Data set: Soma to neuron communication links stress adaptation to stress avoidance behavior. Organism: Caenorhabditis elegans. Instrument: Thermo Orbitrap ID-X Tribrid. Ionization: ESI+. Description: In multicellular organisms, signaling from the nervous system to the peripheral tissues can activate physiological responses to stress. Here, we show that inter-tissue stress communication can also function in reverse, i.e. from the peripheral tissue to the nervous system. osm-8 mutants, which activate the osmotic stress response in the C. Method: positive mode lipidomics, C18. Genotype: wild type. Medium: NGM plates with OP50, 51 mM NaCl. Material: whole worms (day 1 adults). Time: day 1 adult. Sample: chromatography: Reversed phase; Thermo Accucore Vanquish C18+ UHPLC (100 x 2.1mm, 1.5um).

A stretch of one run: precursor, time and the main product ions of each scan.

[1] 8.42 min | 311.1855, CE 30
- 94.5721   1.000

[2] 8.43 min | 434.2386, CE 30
- 134.9571   1.000
- 210.8813   0.927
- 168.0084   0.856
- 100.0031   0.850
- 111.1289   0.837

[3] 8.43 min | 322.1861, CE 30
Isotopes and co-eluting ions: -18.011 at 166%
- 179.3144   1.000
- 61.5544   0.918
- 171.9284   0.896
- 109.8731   0.873
- 107.4983   0.841
- 130.5486   0.824
- 108.3056   0.760

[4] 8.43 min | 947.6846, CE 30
- 184.0732   1.000
- 528.3445   0.077
- 301.0131   0.076
- 830.5703   0.052
- 300.0147   0.042
- 104.1066   0.041
- 578.7043   0.034
- 471.1899   0.032
- 180.9070   0.032
- 249.8433   0.029
- 822.3298   0.028
- 143.1089   0.025

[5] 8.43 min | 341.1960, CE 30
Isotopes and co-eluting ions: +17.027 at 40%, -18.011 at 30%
- 154.2580   1.000
- 54.5259   0.988
- 133.0614   0.988
- 88.7744   0.951
- 125.5291   0.951
- 55.9802   0.934
- 124.5088   0.881
- 180.5075   0.821
- 135.3938   0.797
- 133.0752   0.792

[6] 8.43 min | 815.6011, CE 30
- 184.0732   1.000
- 632.4728   0.315
- 146.9813   0.223
- 756.4698   0.135
- 185.0763   0.119
- 86.0964   0.119
- 184.0526   0.046
- 631.4611   0.039
- 610.4897   0.034
- 325.2732   0.034
- 419.6765   0.031
- 470.9870   0.029
- 129.1099   0.028
- 293.1839   0.026
- 191.1724   0.026
- 453.2331   0.025

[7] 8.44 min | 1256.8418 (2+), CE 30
- 184.0732   1.000
- 669.4871   0.347
- 852.5513   0.177
- 670.4899   0.148
- 793.4781   0.122
- 528.3437   0.120
- 830.5653   0.108
- 853.5526   0.106
- 524.3154   0.103
- 794.4872   0.071
- 831.5696   0.051
- 364.2799   0.042
- 198.0889   0.040
- 722.4359   0.037

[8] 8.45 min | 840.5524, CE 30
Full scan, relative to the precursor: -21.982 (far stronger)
- 184.0729   1.000
- 146.9821   0.297
- 657.4862   0.255
- 669.4842   0.122
- 185.0768   0.105
- 330.4011   0.078

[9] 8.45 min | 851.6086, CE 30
- 669.4853   1.000
- 146.9815   0.475
- 793.4775   0.219
- 184.0736   0.114
- 647.5060   0.068
- 363.2893   0.038
- 669.3370   0.029
- 491.2519   0.028
- 93.0698   0.026
- 355.0706   0.022
- 669.6361   0.021

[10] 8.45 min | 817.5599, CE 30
- 184.0732   1.000
- 86.0963   0.070
- 125.0001   0.022
- 185.0765   0.020

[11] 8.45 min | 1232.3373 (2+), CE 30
- 184.0732   1.000
- 852.5555   0.139
- 1608.3002   0.135
- 1675.7584   0.118
- 377.9088   0.110
- 206.6988   0.107
- 1130.5604   0.106
- 373.3557   0.102

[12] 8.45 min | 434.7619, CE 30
- 409.8041   1.000
- 62.2999   0.988
- 54.8917   0.913
